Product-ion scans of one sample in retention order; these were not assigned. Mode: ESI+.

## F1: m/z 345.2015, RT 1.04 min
(328.0819,36) / (327.1470,100) / (317.1591,16) / (309.1591,24) / (304.6682,12) / (303.8353,13) / (302.8193,12) / (301.1706,13) / (299.0242,33) / (289.2822,5) / (287.1710,10) / (285.1816,44) / (283.2411,26) / (282.0003,8) / (280.1934,7) / (275.1929,11) / (271.1388,46) / (269.1296,11) / (261.0830,6) / (255.1798,14) / (237.1013,8) / (229.0451,9) / (228.1700,9) / (218.2101,7) / (213.2212,10) / (211.2041,8) / (197.0179,21) / (193.0161,7) / (179.1242,7) / (165.1109,9) / (157.0317,9) / (156.0667,12) / (155.0803,13) / (153.0125,8) / (137.0288,7) / (123.0861,14)

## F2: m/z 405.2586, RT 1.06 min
(389.1119,4) / (388.2791,46) / (387.1843,100) / (385.2056,6) / (370.2704,12) / (369.3725,18) / (362.9524,10) / (360.8120,11) / (349.3544,8) / (348.1206,4) / (347.3695,13) / (345.1843,32) / (342.9794,5) / (342.3229,7) / (341.2545,6) / (335.3600,3) / (331.1093,4) / (326.2749,4) / (319.3223,4) / (317.8215,6) / (315.3693,4) / (313.2775,4) / (307.2078,6) / (293.9944,3) / (289.2828,3) / (287.3038,4) / (285.2696,4) / (279.3394,8) / (275.2848,14) / (270.3227,4) / (260.1500,4) / (219.2513,3) / (209.2595,3) / (186.1557,4) / (180.1786,3) / (97.0885,4)

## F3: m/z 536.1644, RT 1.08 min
(503.1051,3) / (415.0353,47) / (359.0274,17) / (344.9754,21) / (341.0169,9) / (326.9649,6) / (299.0609,100) / (281.0504,63) / (239.0942,7) / (225.0424,4) / (223.0629,10) / (221.0838,11) / (167.0550,13) / (149.0445,51) / (147.0653,4)

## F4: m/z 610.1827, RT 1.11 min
(418.9941,8) / (415.0352,9) / (400.9836,11) / (355.0690,100) / (344.9755,4) / (299.0608,20) / (285.0088,27) / (281.0502,12) / (266.9981,4) / (239.0943,14) / (221.0837,26) / (167.0551,5) / (149.0444,16)

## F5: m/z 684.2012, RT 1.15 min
(475.0022,6) / (429.0875,33) / (418.9940,6) / (415.0355,3) / (400.9835,10) / (359.0273,100) / (355.0689,60) / (341.0165,52) / (299.0609,15) / (295.1008,3) / (285.0086,19) / (281.0505,10) / (239.0941,19) / (225.0423,28) / (223.0632,8) / (221.0836,37) / (167.0548,8) / (149.0444,29)

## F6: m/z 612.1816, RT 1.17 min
(420.9928,19) / (419.9963,5) / (417.0325,11) / (402.9813,30) / (401.9840,8) / (400.9829,8) / (361.0216,4) / (357.0661,100) / (356.0690,34) / (355.0690,56) / (346.9727,15) / (345.9734,4) / (344.9752,8) / (301.0580,31) / (300.0620,13) / (299.0610,40) / (287.0057,65) / (286.0089,37) / (285.0086,80) / (283.0478,16) / (282.0503,9) / (281.0499,26) / (268.9966,8) / (266.9986,11) / (241.0915,15) / (240.0945,8) / (239.0943,39) / (225.0422,8) / (223.0807,24) / (222.0842,16) / (221.0836,56) / (167.0549,17) / (151.0408,13) / (150.0431,8) / (149.0444,73) / (147.0651,4)

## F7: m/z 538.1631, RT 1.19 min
(505.1050,6) / (417.0331,81) / (416.0361,12) / (415.0351,10) / (361.0247,21) / (360.0261,6) / (359.0276,9) / (357.0666,3) / (346.9728,29) / (345.9752,8) / (344.9748,13) / (343.0146,11) / (342.0159,3) / (341.0147,5) / (328.9626,7) / (301.0581,100) / (300.0612,37) / (299.0607,86) / (283.0475,60) / (282.0507,26) / (281.0501,53) / (241.0909,5) / (239.0941,8) / (225.0580,6) / (223.0646,10) / (222.0834,4) / (221.0838,14) / (169.0512,7) / (167.0551,21) / (151.0411,24) / (150.0435,10) / (149.0444,83) / (147.0650,5)

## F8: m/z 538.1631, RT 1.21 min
(521.1574,100) / (505.1636,34) / (283.0436,13) / (282.0868,4) / (281.0535,9)

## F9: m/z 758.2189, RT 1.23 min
(475.0032,5) / (429.0874,15) / (415.0352,48) / (400.9850,4) / (359.0274,67) / (355.0692,39) / (344.9756,15) / (341.0163,38) / (326.9621,4) / (299.0607,100) / (285.0090,14) / (281.0502,55) / (239.0942,23) / (225.0422,29) / (223.0627,4) / (221.0838,32) / (167.0549,13) / (149.0444,60) / (147.0651,4)

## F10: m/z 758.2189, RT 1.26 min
(741.2490,7) / (503.1276,88) / (445.2961,3) / (429.1205,55) / (415.0815,6) / (355.0696,12) / (341.0573,15) / (299.0222,6) / (281.0489,100) / (221.0467,4)

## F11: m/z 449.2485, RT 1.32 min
(438.3758,6) / (433.1288,92) / (432.2549,86) / (431.2053,100) / (419.3827,7) / (414.3395,19) / (412.8926,9) / (408.0581,16) / (405.9461,13) / (405.2003,8) / (403.3913,21) / (393.0540,13) / (391.2994,20) / (389.8975,9) / (389.1339,32) / (387.9637,8) / (386.2772,6) / (385.2166,8) / (375.2169,13) / (364.1059,12) / (361.0539,7) / (329.2640,16) / (314.7066,11) / (293.1871,6) / (291.3602,18) / (283.1029,8) / (282.0157,9) / (277.2539,12) / (257.1196,7) / (247.2385,10) / (219.1747,7) / (175.0410,9) / (150.9566,7) / (143.0833,8) / (142.1896,6) / (109.1374,15)

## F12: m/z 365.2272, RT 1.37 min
(348.3102,27) / (347.2147,100) / (335.2971,5) / (330.2495,7) / (329.3911,19) / (324.0317,7) / (323.1906,14) / (321.0145,10) / (319.3036,16) / (309.1392,6) / (307.1191,18) / (305.1305,30) / (304.1046,3) / (302.9787,8) / (290.2300,3) / (279.1098,6) / (267.1726,10) / (253.1184,3) / (248.1241,6) / (239.1198,10) / (227.2267,5) / (219.1860,10) / (207.1751,8) / (203.1268,4) / (179.1242,4) / (164.1396,3) / (155.0631,4) / (153.0601,4) / (141.0928,4) / (123.1015,8) / (99.1108,9)

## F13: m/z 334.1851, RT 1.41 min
(317.1803,100) / (316.1529,50) / (299.1160,29) / (292.2307,15) / (291.1387,7) / (274.2126,17) / (271.1949,14) / (257.2074,18) / (241.0919,7) / (240.0828,6) / (225.0413,9) / (204.1341,17) / (195.1626,9) / (191.1351,7) / (189.1141,6) / (187.1960,6) / (185.1161,6) / (179.1310,7) / (171.1066,37) / (169.1324,26) / (167.0559,33) / (156.8952,15) / (149.0048,25) / (145.0651,6) / (143.0630,6) / (141.0949,7) / (137.0872,10) / (127.0058,9) / (123.0842,20) / (121.1505,8) / (115.0675,23) / (113.1457,12) / (111.1284,19) / (101.0305,37) / (99.0759,15) / (96.9940,22)

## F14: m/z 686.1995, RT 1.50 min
(476.9980,6) / (431.0851,41) / (430.0845,14) / (429.0898,19) / (419.9929,5) / (402.9807,7) / (361.0247,100) / (360.0278,51) / (359.0273,98) / (357.0655,64) / (356.0677,24) / (355.0686,53) / (343.0147,54) / (342.0159,24) / (341.0163,43) / (301.0587,7) / (300.0598,8) / (299.0598,20) / (287.0056,11) / (286.0078,11) / (285.0086,22) / (283.0461,10) / (282.0509,6) / (281.0506,11) / (241.0909,5) / (240.0946,6) / (239.0946,29) / (227.0384,13) / (226.0430,11) / (225.0425,43) / (223.0796,13) / (222.0846,11) / (221.0838,49) / (167.0553,14) / (151.0422,5) / (149.0444,42)

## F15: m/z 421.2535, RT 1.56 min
(404.4148,15) / (403.3358,100) / (386.3332,15) / (385.2646,15) / (384.1516,7) / (380.0632,11) / (378.8969,4) / (378.1866,5) / (377.1763,24) / (376.3509,20) / (363.1528,16) / (362.1021,5) / (361.1562,17) / (359.8002,4) / (354.7654,8) / (347.2684,5) / (344.2693,4) / (341.0912,7) / (333.3177,5) / (331.1283,10) / (323.3478,5) / (321.2655,5) / (319.1347,6) / (316.8822,6) / (299.1395,6) / (283.2594,5) / (279.1739,4) / (255.1571,5) / (248.1748,5) / (233.2347,5) / (231.1479,4) / (229.2484,4) / (209.2461,5) / (180.1375,4) / (149.0897,5) / (113.0350,4)

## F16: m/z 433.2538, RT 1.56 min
(210.9496,19) / (208.9523,14) / (98.9840,100)

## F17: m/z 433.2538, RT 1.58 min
(416.2116,15) / (415.3340,41) / (403.3940,4) / (402.4810,5) / (397.2586,3) / (389.0277,3) / (375.1938,8) / (373.0056,6) / (359.3167,5) / (356.7638,3) / (345.1659,5) / (344.1280,4) / (323.8826,7) / (322.9258,68) / (321.9615,9) / (320.9401,100) / (318.9586,11) / (307.2433,5) / (211.0699,11) / (208.9315,7) / (127.1233,3)

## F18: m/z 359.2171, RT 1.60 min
(342.1511,34) / (341.1365,100) / (324.2170,32) / (323.3341,17) / (318.9587,9) / (317.8391,10) / (317.1873,12) / (316.2465,9) / (314.9063,18) / (314.0692,13) / (313.1580,9) / (300.2260,9) / (298.9927,30) / (295.1094,12) / (286.1456,5) / (283.0773,10) / (281.0787,12) / (271.1906,20) / (270.1063,8) / (267.2366,8) / (255.1165,13) / (253.1071,10) / (249.1804,6) / (247.2501,7) / (231.2596,6) / (221.0646,6) / (213.1491,9) / (211.1529,6) / (206.1727,6) / (201.1896,6) / (197.0762,7) / (184.1601,7) / (181.1427,6) / (169.1026,15) / (139.1777,7) / (122.9852,8)

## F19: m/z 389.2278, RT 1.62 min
(372.7775,11) / (372.1605,98) / (371.1440,100) / (354.0550,6) / (353.2642,28) / (347.9746,12) / (347.0431,18) / (345.1701,19) / (343.1409,5) / (332.0881,9) / (331.1333,11) / (330.1898,10) / (329.1114,32) / (328.1707,7) / (326.3318,9) / (317.2344,4) / (315.1075,9) / (313.9370,4) / (311.0785,5) / (302.7216,4) / (299.0015,9) / (290.9965,8) / (289.2328,4) / (279.1643,6) / (270.1108,5) / (269.0728,7) / (259.1927,8) / (251.2106,9) / (232.9291,7) / (232.2209,5) / (209.0280,4) / (195.1543,4) / (187.2002,5) / (184.1989,4) / (149.1335,4) / (109.1331,5)

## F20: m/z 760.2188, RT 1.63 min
(431.0825,7) / (417.0327,33) / (416.0375,16) / (415.0351,18) / (361.0246,41) / (360.0287,24) / (359.0268,55) / (357.0663,27) / (356.0714,12) / (355.0687,27) / (346.9733,15) / (344.9742,18) / (343.0157,23) / (342.0181,17) / (341.0167,19) / (329.6607,7) / (301.0585,45) / (300.0609,31) / (299.0609,96) / (287.0030,7) / (285.0088,18) / (283.0493,28) / (282.0502,24) / (281.0500,59) / (239.0947,22) / (227.0406,7) / (226.0418,7) / (225.0425,38) / (223.0751,11) / (222.0871,9) / (221.0835,48) / (184.0736,7) / (167.0548,24) / (151.0416,15) / (150.0430,10) / (149.0445,100)

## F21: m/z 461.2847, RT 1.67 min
(453.3455,9) / (444.2823,70) / (443.2432,100) / (439.9427,11) / (426.3646,13) / (425.3211,21) / (419.9595,7) / (417.2607,11) / (415.2508,20) / (407.7292,10) / (405.4276,19) / (404.1531,8) / (403.1695,14) / (401.9700,27) / (401.0343,14) / (399.1160,19) / (398.3965,12) / (389.9074,6) / (388.9110,6) / (387.3276,16) / (379.4247,10) / (375.3442,8) / (373.2721,8) / (363.1093,14) / (342.4157,8) / (331.1283,25) / (329.2545,11) / (322.3275,8) / (308.2476,6) / (304.3076,6) / (289.2206,9) / (287.1000,11) / (255.1670,11) / (241.1980,6) / (237.8351,6) / (155.1913,7)

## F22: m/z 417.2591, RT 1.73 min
(401.9802,5) / (400.1290,38) / (399.2634,100) / (388.0283,6) / (387.2347,4) / (386.0316,6) / (382.4131,6) / (381.4239,14) / (376.0365,12) / (374.1448,4) / (373.1573,10) / (367.0244,3) / (359.0177,6) / (357.9575,4) / (357.2189,44) / (354.7401,6) / (353.6525,5) / (340.2305,4) / (338.8930,6) / (333.1245,4) / (329.1391,27) / (318.6535,9) / (309.2472,5) / (299.7650,5) / (285.2773,9) / (283.1420,4) / (273.1920,4) / (255.2001,6) / (239.1173,7) / (227.0396,4) / (193.0881,5) / (163.2100,5) / (135.0131,5) / (125.1254,4) / (121.0831,4) / (99.0286,5)

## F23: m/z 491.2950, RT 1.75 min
(482.2074,18) / (474.9988,14) / (474.2407,91) / (473.2798,100) / (456.3274,44) / (455.2905,14) / (446.7361,23) / (445.3810,13) / (441.2913,11) / (433.1323,38) / (431.2070,27) / (429.1435,12) / (419.0311,15) / (417.3832,11) / (414.3082,19) / (404.3618,17) / (403.0614,43) / (399.2389,13) / (391.2906,15) / (389.3597,13) / (361.3978,12) / (357.2423,11) / (352.1256,16) / (341.1164,25) / (327.3630,20) / (306.0737,12) / (303.2013,12) / (283.3456,16) / (245.2083,10) / (242.1891,12) / (224.2594,11) / (223.2020,15) / (209.1187,11) / (207.1339,22) / (203.0988,11) / (197.1773,21)

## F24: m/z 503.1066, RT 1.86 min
(487.1084,3) / (486.1210,16) / (485.1201,57) / (471.1407,4) / (468.3407,11) / (467.1768,16) / (462.7083,7) / (457.5009,6) / (454.4376,7) / (443.0764,18) / (440.2331,4) / (439.2867,3) / (415.1531,58) / (401.1646,5) / (363.0938,4) / (355.0974,5) / (348.2848,4) / (343.1042,4) / (341.0258,35) / (335.1102,3) / (298.9886,19) / (294.2069,4) / (285.1945,7) / (281.0125,100) / (271.8665,4) / (271.2098,3) / (232.8698,5) / (221.1347,10) / (195.0881,5) / (187.0605,3) / (176.9899,3)

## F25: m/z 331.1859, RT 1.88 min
(314.0898,40) / (313.1762,100) / (302.9974,6) / (301.1685,8) / (299.0719,5) / (296.2017,12) / (295.1968,17) / (289.8020,13) / (287.0826,10) / (285.2516,11) / (273.9890,4) / (271.1384,13) / (268.9442,14) / (268.2386,4) / (257.0374,9) / (255.0095,32) / (252.9447,71) / (252.0504,5) / (251.0912,6) / (238.9205,8) / (231.2087,5) / (215.0772,3) / (191.1035,6) / (188.8860,6) / (183.0341,13) / (181.0294,4) / (171.0360,4) / (163.1342,4) / (133.0587,5) / (124.9787,6) / (123.0148,5) / (117.9703,5) / (108.0394,7) / (99.1090,4) / (97.0938,4) / (93.0112,7)

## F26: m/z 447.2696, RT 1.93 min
(432.0911,4) / (431.1479,100) / (430.2442,24) / (429.2826,22) / (412.2966,5) / (411.0739,3) / (389.1091,3) / (387.2162,5) / (384.2201,3) / (343.1786,7) / (317.1567,4) / (307.3017,4) / (289.2700,17) / (287.2284,3) / (149.1220,5) / (141.0890,19)

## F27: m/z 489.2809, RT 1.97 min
(480.9426,6) / (473.3388,8) / (472.3058,34) / (471.0468,52) / (454.1658,10) / (453.2649,7) / (445.1093,7) / (433.3257,7) / (431.1304,24) / (429.9987,12) / (429.2086,16) / (428.2927,8) / (426.9542,6) / (415.3380,11) / (413.2791,5) / (412.2094,13) / (411.2590,6) / (401.9500,6) / (400.9908,33) / (399.3342,6) / (391.3657,5) / (385.2266,6) / (371.2947,8) / (359.2563,9) / (357.2899,5) / (345.0240,8) / (328.2301,100) / (327.2604,37) / (323.0978,6) / (318.3893,7) / (315.8715,5) / (315.0770,7) / (297.1537,8) / (293.1294,7) / (265.2525,6) / (226.2790,5)

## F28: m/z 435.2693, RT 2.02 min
(396.4764,4) / (323.2609,4) / (320.0854,3) / (260.8930,4) / (212.9466,7) / (210.9500,16) / (208.9519,4) / (208.0934,3) / (98.9841,100)

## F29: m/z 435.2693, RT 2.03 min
(418.1876,18) / (417.2648,84) / (413.2177,6) / (399.3526,5) / (391.1854,30) / (390.3780,5) / (377.3020,14) / (375.9459,5) / (375.3088,26) / (371.0565,23) / (359.1954,5) / (354.2157,5) / (347.3128,13) / (326.3866,4) / (324.9963,26) / (323.8420,9) / (322.9302,100) / (321.9838,5) / (321.0236,39) / (319.3645,4) / (317.2479,8) / (314.0776,5) / (307.2975,3) / (303.0923,3) / (291.1622,13) / (281.1683,3) / (277.1827,9) / (267.3201,4) / (234.1489,4) / (212.9634,4) / (211.0639,3) / (208.9719,4) / (201.2318,3) / (197.2193,8) / (165.1934,5) / (123.0652,4)

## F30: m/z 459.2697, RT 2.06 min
(443.1997,12) / (442.1169,54) / (441.2423,74) / (424.2664,8) / (423.2505,9) / (417.8413,8) / (415.0499,17) / (414.1675,11) / (413.2365,10) / (411.3795,17) / (403.8735,7) / (403.1861,100) / (401.1544,11) / (400.2220,7) / (398.7840,13) / (396.2912,13) / (387.0406,11) / (385.3328,14) / (382.9534,14) / (380.3216,8) / (375.0038,9) / (371.2683,8) / (367.0056,7) / (347.2451,9) / (339.1575,13) / (331.2560,10) / (329.1601,31) / (327.2563,10) / (283.2168,11) / (271.2267,12) / (269.0296,17) / (239.0366,9) / (233.1985,7) / (211.1032,9) / (195.1597,9) / (193.0366,9)

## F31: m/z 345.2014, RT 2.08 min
(328.3220,65) / (327.3013,100) / (319.1420,5) / (318.1005,7) / (317.0295,23) / (309.2675,4) / (307.2003,6) / (303.2238,17) / (301.0763,22) / (300.3176,50) / (299.2202,18) / (287.1090,16) / (285.2249,28) / (282.1885,9) / (275.1537,10) / (272.9323,5) / (271.9876,4) / (271.2140,33) / (261.0194,7) / (259.2064,6) / (255.1332,12) / (254.1004,4) / (245.1686,5) / (221.1882,11) / (217.2289,4) / (213.0975,10) / (201.1960,3) / (197.1120,6) / (193.2151,8) / (183.1347,6) / (173.0033,16) / (153.1196,9) / (125.1376,9) / (100.0727,6)

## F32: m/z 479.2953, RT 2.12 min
(462.3133,37) / (461.2813,100) / (451.3240,5) / (444.4268,20) / (443.3156,4) / (437.7049,9) / (435.8043,12) / (434.7278,7) / (433.6859,5) / (426.3806,6) / (421.2356,28) / (419.1680,32) / (418.2137,7) / (417.1326,16) / (416.2292,8) / (415.3071,8) / (403.3596,11) / (400.6916,5) / (397.1496,5) / (391.2743,8) / (383.2906,6) / (375.1550,6) / (369.2279,8) / (367.0097,6) / (361.2321,4) / (359.2159,4) / (347.2117,5) / (303.0998,5) / (291.8932,9) / (280.6930,7) / (267.1918,8) / (255.1911,5) / (251.2317,5) / (214.1109,7) / (208.2419,5) / (101.0453,5)

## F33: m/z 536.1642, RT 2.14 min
(415.0351,45) / (359.0272,16) / (344.9753,21) / (341.0164,9) / (326.9644,5) / (299.0607,100) / (281.0502,64) / (239.0939,7) / (225.0421,3) / (223.0628,10) / (221.0837,10) / (167.0549,14) / (149.0444,52) / (147.0652,3)

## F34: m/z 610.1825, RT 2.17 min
(418.9940,7) / (415.0353,10) / (400.9835,10) / (355.0690,100) / (344.9758,4) / (299.0609,20) / (285.0088,27) / (281.0503,12) / (266.9981,4) / (239.0942,15) / (221.0838,24) / (167.0549,5) / (149.0444,16)

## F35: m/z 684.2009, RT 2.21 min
(475.0043,5) / (429.0874,33) / (418.9954,6) / (400.9836,10) / (359.0274,100) / (355.0689,63) / (341.0166,55) / (299.0608,19) / (285.0088,23) / (281.0500,10) / (239.0942,21) / (225.0422,28) / (223.0628,6) / (221.0837,33) / (167.0551,7) / (149.0445,28)

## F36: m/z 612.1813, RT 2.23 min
(420.9915,20) / (419.9962,5) / (418.9957,6) / (417.0333,11) / (402.9814,35) / (401.9827,11) / (400.9781,8) / (357.0663,100) / (356.0691,34) / (355.0689,55) / (346.9720,14) / (345.9771,7) / (344.9758,9) / (301.0583,33) / (300.0617,17) / (299.0607,39) / (287.0060,63) / (286.0092,33) / (285.0088,79) / (283.0477,19) / (282.0516,8) / (281.0499,25) / (268.9940,8) / (266.9978,10) / (241.0914,11) / (240.0948,9) / (239.0943,35) / (225.0415,7) / (223.0802,21) / (222.0839,18) / (221.0838,57) / (167.0545,19) / (151.0411,14) / (150.0433,9) / (149.0445,65) / (147.0652,4)

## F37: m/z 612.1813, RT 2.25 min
(595.1942,6) / (594.5717,3) / (579.1897,9) / (373.0703,5) / (357.0362,100) / (356.0542,35) / (355.0484,52) / (282.9922,3) / (281.0379,4) / (221.0168,3)

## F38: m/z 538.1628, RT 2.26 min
(505.1059,7) / (417.0336,82) / (416.0358,13) / (415.0349,10) / (361.0248,20) / (360.0273,5) / (359.0276,7) / (357.0643,4) / (346.9733,28) / (345.9759,8) / (344.9756,11) / (343.0159,9) / (342.0157,3) / (341.0162,4) / (328.9619,7) / (301.0582,100) / (300.0618,42) / (299.0608,87) / (283.0476,56) / (282.0505,28) / (281.0503,53) / (241.0914,3) / (240.0955,3) / (239.0938,7) / (225.0587,7) / (223.0640,13) / (222.0854,4) / (221.0838,12) / (169.0512,6) / (167.0549,21) / (151.0412,23) / (150.0432,12) / (149.0445,81) / (147.0656,4)

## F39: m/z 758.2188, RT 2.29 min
(503.1064,18) / (475.0022,6) / (429.0876,37) / (415.0353,55) / (359.0274,61) / (355.0692,52) / (344.9758,10) / (341.0169,32) / (299.0608,100) / (295.1032,5) / (285.0089,5) / (281.0504,64) / (239.0941,18) / (225.0422,22) / (221.0838,33) / (167.0553,12) / (149.0445,43) / (147.0660,4)

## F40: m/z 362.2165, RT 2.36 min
(345.1854,100) / (344.4173,31) / (327.1956,25) / (324.6629,5) / (317.2813,17) / (315.1791,4) / (308.2567,3) / (303.0721,4) / (302.3081,5) / (300.3450,4) / (299.0321,13) / (285.2347,5) / (272.0159,9) / (253.2561,4) / (235.1732,4) / (232.2317,11) / (213.1786,4) / (157.1174,10) / (110.9662,6)

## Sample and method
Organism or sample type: Homo sapiens
Mass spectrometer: LTQ Orbitrap Velos
Study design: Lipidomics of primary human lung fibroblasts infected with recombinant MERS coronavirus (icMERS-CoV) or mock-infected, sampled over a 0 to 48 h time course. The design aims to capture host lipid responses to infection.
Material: primary lung fibroblasts
Treatment: mock infection (control)
Time: 24 h
Method: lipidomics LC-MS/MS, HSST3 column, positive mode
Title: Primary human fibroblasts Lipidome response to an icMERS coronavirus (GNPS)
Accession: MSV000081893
